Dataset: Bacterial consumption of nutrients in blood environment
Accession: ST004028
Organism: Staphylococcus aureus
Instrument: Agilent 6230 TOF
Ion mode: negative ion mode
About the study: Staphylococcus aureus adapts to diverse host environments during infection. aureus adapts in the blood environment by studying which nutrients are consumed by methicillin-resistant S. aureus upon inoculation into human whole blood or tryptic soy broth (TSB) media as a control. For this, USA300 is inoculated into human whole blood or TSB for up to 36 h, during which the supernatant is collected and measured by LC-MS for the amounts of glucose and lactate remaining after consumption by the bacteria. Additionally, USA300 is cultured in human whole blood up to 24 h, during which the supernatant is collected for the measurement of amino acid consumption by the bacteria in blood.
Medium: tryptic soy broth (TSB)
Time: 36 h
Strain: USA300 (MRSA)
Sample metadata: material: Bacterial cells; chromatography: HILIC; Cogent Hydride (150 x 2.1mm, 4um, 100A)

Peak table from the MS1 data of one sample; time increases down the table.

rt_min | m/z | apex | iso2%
4.82 | 515.247 | 1.6e4 | -
4.82 | 283.087 | 1.6e4 | -
4.82 | 264.070 | 1.5e4 | -
4.82 | 520.255 | 1.5e4 | -
4.82 | 640.321 | 1.4e4 | -
4.82 | 220.074 | 1.3e4 | -
4.82 | 516.253 | 1.3e4 | -
4.82 | 337.137 | 1.1e4 | -
4.82 | 629.321 | 1.1e4 | -
4.82 | 660.292 | 1.0e4 | -
4.82 | 600.291 | 9.9e3 | -
4.82 | 703.377 | 9.8e3 | -
4.84 | 322.150 | 5.2e4 | -
4.84 | 427.187 | 4.9e4 | -
4.84 | 459.233 | 4.7e4 | -
4.84 | 399.224 | 4.6e4 | -
4.84 | 435.219 | 4.5e4 | -
4.84 | 572.296 | 4.0e4 | -
4.84 | 352.159 | 3.8e4 | -
4.84 | 590.315 | 3.6e4 | -
4.84 | 501.240 | 3.6e4 | -
4.84 | 380.094 | 3.6e4 | -
4.84 | 505.216 | 3.5e4 | -
4.84 | 532.282 | 3.4e4 | -
4.84 | 437.221 | 3.3e4 | -
4.84 | 394.166 | 3.2e4 | -
4.84 | 514.284 | 3.0e4 | -
4.84 | 613.311 | 3.0e4 | 63
4.84 | 544.298 | 2.9e4 | -
4.84 | 423.211 | 2.9e4 | -
4.84 | 524.341 | 2.8e4 | -
4.84 | 441.194 | 2.8e4 | -
4.84 | 496.309 | 2.7e4 | -
4.84 | 243.133 | 2.7e4 | -
4.84 | 560.301 | 2.7e4 | -
4.84 | 626.297 | 2.7e4 | -
4.84 | 483.227 | 2.6e4 | -
4.84 | 481.231 | 2.3e4 | -
4.84 | 458.252 | 2.2e4 | -
4.84 | 257.054 | 2.1e4 | -
4.84 | 354.156 | 2.0e4 | -
4.84 | 297.101 | 2.0e4 | -
4.84 | 238.085 | 1.9e4 | -
4.84 | 180.973 | 1.9e4 | -
4.84 | 456.239 | 1.8e4 | -
4.84 | 608.289 | 1.8e4 | -
4.84 | 232.058 | 1.7e4 | -
4.84 | 385.239 | 1.7e4 | -
4.84 | 444.225 | 1.6e4 | -
4.84 | 194.048 | 1.6e4 | -
4.84 | 436.212 | 1.6e4 | -
4.84 | 343.118 | 1.6e4 | -
4.84 | 631.338 | 1.5e4 | -
4.84 | 288.121 | 1.5e4 | -
4.84 | 484.238 | 1.5e4 | -
4.84 | 386.176 | 1.5e4 | -
4.84 | 400.218 | 1.4e4 | -
4.84 | 628.310 | 1.4e4 | -
4.84 | 869.507 | 1.3e4 | -
4.84 | 298.104 | 1.3e4 | -
4.84 | 510.320 | 1.3e4 | -
4.84 | 561.282 | 1.1e4 | -
4.84 | 382.148 | 1.1e4 | -
4.84 | 765.346 | 1.1e4 | -
4.84 | 321.116 | 1.1e4 | -
4.84 | 599.301 | 8.7e3 | -
4.85 | 261.107 | 5.2e4 | -
4.85 | 232.117 | 4.5e4 | -
4.85 | 302.117 | 3.8e4 | -
4.85 | 202.102 | 3.5e4 | -
4.85 | 270.092 | 2.6e4 | -
4.85 | 562.275 | 2.5e4 | -
4.85 | 591.310 | 1.7e4 | -
4.85 | 452.220 | 1.5e4 | -
4.85 | 709.375 | 1.4e4 | -
4.85 | 496.209 | 1.2e4 | -
4.85 | 819.425 | 9.8e3 | -
4.85 | 694.446 | 8.4e3 | -
4.87 | 320.094 | 4.2e4 | -
4.87 | 356.069 | 3.9e4 | -
4.87 | 542.281 | 2.3e4 | -
4.87 | 342.123 | 2.2e4 | -
4.87 | 217.082 | 2.2e4 | -
4.87 | 316.042 | 2.2e4 | -
4.87 | 566.278 | 2.1e4 | -
4.87 | 356.131 | 1.9e4 | -
4.87 | 358.068 | 1.8e4 | -
4.87 | 468.135 | 1.3e4 | -
4.87 | 323.141 | 1.2e4 | -
4.87 | 306.012 | 1.1e4 | -
4.87 | 1021.597 | 8.8e3 | -
4.89 | 309.112 | 5.3e4 | -
4.89 | 361.145 | 5.1e4 | -
4.89 | 310.098 | 4.6e4 | -
4.89 | 451.122 | 3.9e4 | -
4.89 | 718.414 | 3.7e4 | -
4.89 | 279.991 | 2.4e4 | -
4.89 | 617.286 | 1.6e4 | -
4.89 | 543.248 | 1.6e4 | -
4.89 | 414.161 | 1.2e4 | -
4.89 | 397.145 | 9.4e3 | -
4.90 | 487.241 | 5.0e4 | -
4.90 | 378.164 | 4.9e4 | -
4.90 | 408.179 | 4.3e4 | -
4.90 | 585.285 | 3.7e4 | -
4.90 | 607.215 | 3.6e4 | -
4.90 | 226.071 | 3.5e4 | -
4.90 | 248.058 | 3.4e4 | -
4.90 | 586.297 | 3.1e4 | -
4.90 | 592.297 | 2.9e4 | -
4.90 | 996.530 | 2.1e4 | -
4.90 | 685.360 | 1.9e4 | -
4.90 | 719.403 | 1.7e4 | -
4.90 | 537.230 | 1.6e4 | -
4.90 | 570.313 | 1.6e4 | -
4.90 | 593.283 | 1.5e4 | -
4.90 | 311.159 | 1.4e4 | -
4.90 | 589.245 | 1.4e4 | -
4.90 | 736.381 | 1.3e4 | -
4.90 | 684.342 | 1.3e4 | -
4.90 | 737.380 | 1.2e4 | -
4.90 | 571.272 | 1.0e4 | -
4.92 | 287.123 | 4.4e4 | -
4.92 | 782.431 | 3.3e4 | -
4.92 | 748.317 | 3.2e4 | -
4.92 | 469.233 | 3.1e4 | -
4.92 | 363.169 | 3.0e4 | -
4.92 | 502.248 | 2.6e4 | -
4.92 | 548.280 | 2.5e4 | -
4.92 | 513.226 | 2.4e4 | -
4.92 | 915.538 | 2.3e4 | -
4.92 | 171.006 | 2.2e4 | -
4.92 | 480.221 | 2.1e4 | -
4.92 | 301.143 | 1.9e4 | -
4.92 | 1095.669 | 1.7e4 | -
4.92 | 587.281 | 1.7e4 | -
4.92 | 531.238 | 1.5e4 | -
4.92 | 727.362 | 1.4e4 | -
4.92 | 728.363 | 1.1e4 | -
4.92 | 565.257 | 1.0e4 | -
4.92 | 657.342 | 1.0e4 | -
4.92 | 382.155 | 1.0e4 | -
4.92 | 659.334 | 9.4e3 | -
4.94 | 766.306 | 4.5e4 | -
4.94 | 1159.674 | 4.1e4 | -
4.94 | 521.240 | 4.1e4 | -
4.94 | 818.324 | 4.1e4 | -
4.94 | 462.235 | 4.0e4 | -
4.94 | 538.358 | 3.8e4 | -
4.94 | 380.162 | 3.5e4 | -
4.94 | 400.168 | 3.4e4 | -
4.94 | 529.254 | 3.0e4 | -
4.94 | 88.040 | 3.0e4 | -
4.94 | 730.327 | 3.0e4 | -
4.94 | 246.024 | 2.7e4 | -
4.94 | 574.318 | 2.5e4 | -
4.94 | 277.112 | 2.4e4 | -
4.94 | 499.226 | 2.0e4 | -
4.94 | 500.272 | 1.8e4 | -
4.94 | 359.192 | 1.8e4 | -
4.94 | 314.168 | 1.7e4 | -
4.94 | 627.319 | 1.4e4 | -
4.94 | 373.141 | 1.3e4 | -
4.94 | 337.135 | 1.0e4 | -
4.95 | 166.062 | 4.0e4 | -
4.95 | 130.086 | 3.6e4 | -
4.95 | 322.143 | 3.5e4 | -
4.95 | 590.309 | 3.1e4 | -
4.95 | 606.301 | 2.9e4 | -
4.95 | 491.247 | 2.5e4 | -
4.95 | 610.297 | 2.2e4 | -
4.95 | 416.187 | 2.1e4 | -
4.95 | 315.154 | 1.7e4 | -
4.95 | 769.326 | 1.7e4 | -
4.95 | 595.378 | 1.5e4 | -
4.95 | 261.178 | 1.4e4 | -
4.95 | 433.202 | 1.4e4 | -
4.95 | 372.193 | 1.3e4 | -
4.95 | 271.084 | 1.3e4 | -
4.95 | 404.147 | 1.3e4 | -
4.95 | 168.059 | 1.2e4 | -
4.95 | 209.034 | 1.1e4 | -
4.97 | 270.143 | 4.8e4 | -
4.97 | 313.092 | 3.9e4 | -
4.97 | 733.393 | 3.9e4 | -
4.97 | 322.068 | 2.4e4 | -
4.97 | 306.110 | 2.2e4 | -
4.97 | 461.083 | 2.0e4 | -
4.97 | 184.986 | 1.5e4 | -
4.97 | 958.972 | 9.2e3 | -
4.99 | 465.234 | 5.2e4 | -
4.99 | 184.040 | 5.1e4 | -
4.99 | 268.127 | 5.1e4 | -
4.99 | 230.011 | 5.0e4 | -
4.99 | 427.196 | 4.4e4 | -
4.99 | 467.217 | 4.3e4 | -
4.99 | 408.186 | 4.1e4 | -
4.99 | 998.452 | 4.0e4 | -
4.99 | 439.289 | 3.8e4 | -
4.99 | 437.238 | 3.6e4 | -
4.99 | 507.239 | 3.4e4 | -
4.99 | 511.236 | 3.3e4 | -
4.99 | 348.072 | 2.8e4 | -
4.99 | 609.313 | 2.3e4 | -
4.99 | 509.235 | 2.2e4 | -
4.99 | 313.044 | 2.1e4 | -
4.99 | 751.372 | 2.0e4 | -
4.99 | 309.051 | 2.0e4 | -
4.99 | 274.104 | 1.9e4 | -
4.99 | 320.135 | 1.6e4 | -
4.99 | 396.033 | 1.5e4 | -
4.99 | 315.092 | 1.5e4 | -
4.99 | 235.008 | 1.4e4 | -
4.99 | 396.148 | 1.4e4 | -
4.99 | 130.956 | 9.6e3 | -
5.00 | 655.178 | 3.3e4 | -
5.00 | 539.142 | 2.6e4 | -
5.00 | 387.123 | 1.7e4 | -
5.00 | 754.321 | 1.5e4 | -
5.00 | 201.083 | 1.4e4 | -
5.00 | 253.037 | 1.3e4 | -
5.02 | 367.162 | 4.7e4 | -
5.02 | 275.073 | 4.2e4 | -
5.02 | 339.130 | 1.7e4 | -
5.02 | 279.106 | 1.5e4 | -
5.02 | 803.428 | 1.4e4 | -
5.02 | 258.021 | 1.4e4 | -
5.02 | 455.103 | 1.3e4 | -
5.02 | 371.223 | 9.9e3 | -
5.04 | 291.115 | 3.1e4 | -
5.04 | 136.887 | 3.0e4 | -
5.04 | 202.103 | 3.0e4 | -
5.04 | 493.227 | 2.7e4 | -
5.04 | 174.071 | 2.6e4 | -
5.04 | 182.022 | 2.6e4 | -
5.04 | 541.141 | 2.5e4 | -
5.04 | 384.147 | 2.4e4 | -
5.04 | 380.158 | 2.0e4 | -
5.04 | 692.393 | 1.9e4 | -
5.04 | 244.028 | 1.8e4 | -
5.04 | 612.283 | 1.7e4 | -
5.04 | 273.122 | 1.4e4 | -
5.04 | 186.017 | 1.2e4 | -
5.04 | 538.254 | 1.2e4 | -
5.04 | 533.268 | 1.1e4 | -
5.04 | 597.283 | 1.0e4 | -
5.04 | 537.245 | 1.0e4 | -
5.04 | 580.263 | 9.9e3 | -
5.04 | 1095.656 | 9.3e3 | -
5.05 | 790.296 | 4.7e4 | -
5.05 | 194.048 | 4.1e4 | -
5.05 | 376.169 | 3.6e4 | -
5.05 | 464.220 | 3.2e4 | -
5.05 | 572.308 | 3.1e4 | -
5.05 | 630.305 | 2.9e4 | -
5.05 | 933.474 | 2.8e4 | -
5.05 | 202.070 | 2.5e4 | -
5.05 | 209.039 | 2.5e4 | -
5.05 | 522.246 | 2.5e4 | -
5.05 | 245.060 | 2.1e4 | -
5.05 | 456.231 | 2.0e4 | -
5.05 | 483.201 | 1.9e4 | -
5.05 | 625.269 | 1.8e4 | -
5.05 | 535.260 | 1.8e4 | -
5.05 | 440.192 | 1.7e4 | -
5.05 | 615.311 | 1.7e4 | -
5.05 | 371.158 | 1.6e4 | -
5.05 | 247.968 | 1.4e4 | -
5.05 | 570.290 | 1.4e4 | -
5.05 | 385.145 | 1.3e4 | -
5.05 | 819.420 | 1.3e4 | -
5.05 | 687.344 | 1.2e4 | -
5.05 | 128.034 | 1.2e4 | -
5.05 | 701.345 | 1.2e4 | -
5.05 | 654.288 | 1.0e4 | -
5.05 | 579.263 | 1.0e4 | -
5.07 | 887.467 | 4.9e4 | 30
5.07 | 558.299 | 4.2e4 | -
5.07 | 260.038 | 4.1e4 | -
5.07 | 619.279 | 4.1e4 | -
5.07 | 392.116 | 3.8e4 | -
5.07 | 500.279 | 2.7e4 | -
5.07 | 689.338 | 2.5e4 | -
5.07 | 752.386 | 2.4e4 | -
5.07 | 592.279 | 2.3e4 | 78
5.07 | 506.246 | 2.2e4 | -
5.07 | 718.400 | 2.0e4 | -
5.07 | 395.184 | 1.9e4 | -
5.07 | 625.358 | 1.7e4 | -
5.07 | 550.252 | 1.7e4 | -
5.07 | 631.321 | 1.7e4 | -
5.07 | 480.217 | 1.7e4 | -
5.07 | 705.224 | 1.7e4 | -
5.07 | 102.055 | 1.7e4 | -
5.07 | 515.240 | 1.6e4 | -
5.07 | 494.232 | 1.6e4 | -
5.07 | 504.259 | 1.5e4 | -
5.07 | 788.392 | 1.5e4 | -
5.07 | 651.320 | 1.1e4 | -
5.07 | 903.463 | 9.9e3 | -
5.09 | 497.215 | 4.9e4 | -
5.09 | 516.264 | 4.8e4 | -
5.09 | 417.210 | 4.4e4 | -
5.09 | 172.019 | 4.3e4 | -
5.09 | 486.261 | 4.0e4 | -
5.09 | 476.217 | 3.7e4 | -
5.09 | 492.248 | 3.6e4 | -
5.09 | 520.250 | 3.3e4 | -
5.09 | 663.303 | 3.3e4 | -
5.09 | 449.220 | 2.7e4 | -
5.09 | 349.159 | 2.4e4 | -
5.09 | 452.188 | 2.4e4 | -
5.09 | 673.345 | 2.3e4 | -
5.09 | 659.338 | 2.2e4 | -
5.09 | 478.230 | 2.0e4 | -
5.09 | 808.311 | 2.0e4 | -
5.09 | 534.269 | 2.0e4 | -
5.09 | 559.290 | 1.8e4 | -
5.09 | 504.263 | 1.7e4 | -
5.09 | 564.272 | 1.7e4 | -
5.09 | 575.278 | 1.6e4 | -
5.09 | 849.458 | 1.6e4 | -
5.09 | 624.274 | 1.5e4 | -
5.09 | 450.218 | 1.5e4 | -
5.09 | 527.318 | 1.4e4 | -
5.09 | 662.310 | 1.4e4 | -
5.09 | 661.325 | 1.3e4 | -
5.09 | 746.376 | 1.2e4 | -
5.09 | 869.492 | 1.2e4 | -
5.10 | 831.451 | 1.5e4 | -
5.10 | 1122.613 | 1.4e4 | -
5.10 | 778.378 | 1.1e4 | -
5.10 | 871.478 | 9.4e3 | -
5.12 | 373.205 | 4.8e4 | -
5.12 | 843.465 | 2.5e4 | -
5.12 | 301.064 | 1.8e4 | -
5.12 | 708.389 | 1.7e4 | -
5.12 | 315.081 | 1.6e4 | -
5.14 | 482.296 | 3.6e4 | -
5.14 | 454.264 | 2.0e4 | -
5.14 | 400.217 | 1.8e4 | -
5.14 | 655.378 | 1.4e4 | -
5.14 | 470.263 | 1.1e4 | -
5.14 | 239.039 | 8.7e3 | -
5.14 | 216.030 | 7.4e3 | -
5.15 | 967.566 | 2.7e4 | -
5.15 | 284.158 | 1.7e4 | -
5.15 | 304.147 | 8.9e3 | -
5.17 | 451.215 | 2.6e4 | -
5.17 | 215.102 | 2.0e4 | -
5.17 | 409.241 | 1.9e4 | -
5.17 | 704.358 | 1.5e4 | -
5.17 | 477.233 | 7.5e3 | -
5.17 | 779.377 | 6.4e3 | -
5.19 | 162.066 | 3.1e4 | -
5.19 | 144.922 | 1.2e4 | -
5.19 | 132.922 | 1.2e4 | -
5.19 | 616.976 | 1.2e4 | -
5.19 | 563.006 | 1.0e4 | -
5.19 | 413.016 | 9.9e3 | -
5.19 | 630.991 | 9.7e3 | -
5.19 | 84.009 | 8.3e3 | -
5.19 | 296.140 | 5.7e3 | -
5.20 | 371.989 | 4.3e4 | -
5.20 | 289.986 | 2.8e4 | -
5.20 | 200.016 | 2.6e4 | -
5.20 | 357.973 | 2.1e4 | -
5.20 | 221.998 | 1.9e4 | -
5.20 | 561.936 | 1.9e4 | -
5.20 | 425.961 | 1.8e4 | -
5.20 | 493.948 | 1.7e4 | -
5.20 | 697.910 | 1.5e4 | -
5.20 | 268.004 | 1.5e4 | -
5.20 | 820.937 | 1.4e4 | -
5.20 | 752.952 | 1.3e4 | -
5.20 | 698.978 | 1.3e4 | -
5.20 | 684.963 | 1.2e4 | -
5.20 | 766.964 | 1.1e4 | -
5.20 | 834.953 | 1.0e4 | -
5.20 | 548.991 | 9.9e3 | -
5.20 | 387.114 | 9.6e3 | -
5.20 | 481.002 | 9.5e3 | -
5.20 | 902.940 | 8.9e3 | -
5.20 | 495.017 | 8.4e3 | -
5.20 | 359.043 | 8.3e3 | -
5.20 | 427.029 | 8.2e3 | -
5.20 | 168.027 | 7.9e3 | -
5.20 | 772.907 | 6.1e3 | -
5.22 | 643.939 | 3.1e4 | -
5.22 | 439.976 | 3.0e4 | -
5.22 | 711.927 | 2.9e4 | -
5.22 | 507.964 | 2.8e4 | -
5.22 | 575.951 | 2.8e4 | -
5.22 | 779.914 | 2.4e4 | -
5.22 | 629.923 | 1.8e4 | -
5.22 | 915.889 | 1.6e4 | -
5.22 | 765.897 | 1.3e4 | -
5.22 | 833.885 | 1.0e4 | -
5.22 | 901.872 | 6.8e3 | -
5.22 | 881.898 | 6.6e3 | -
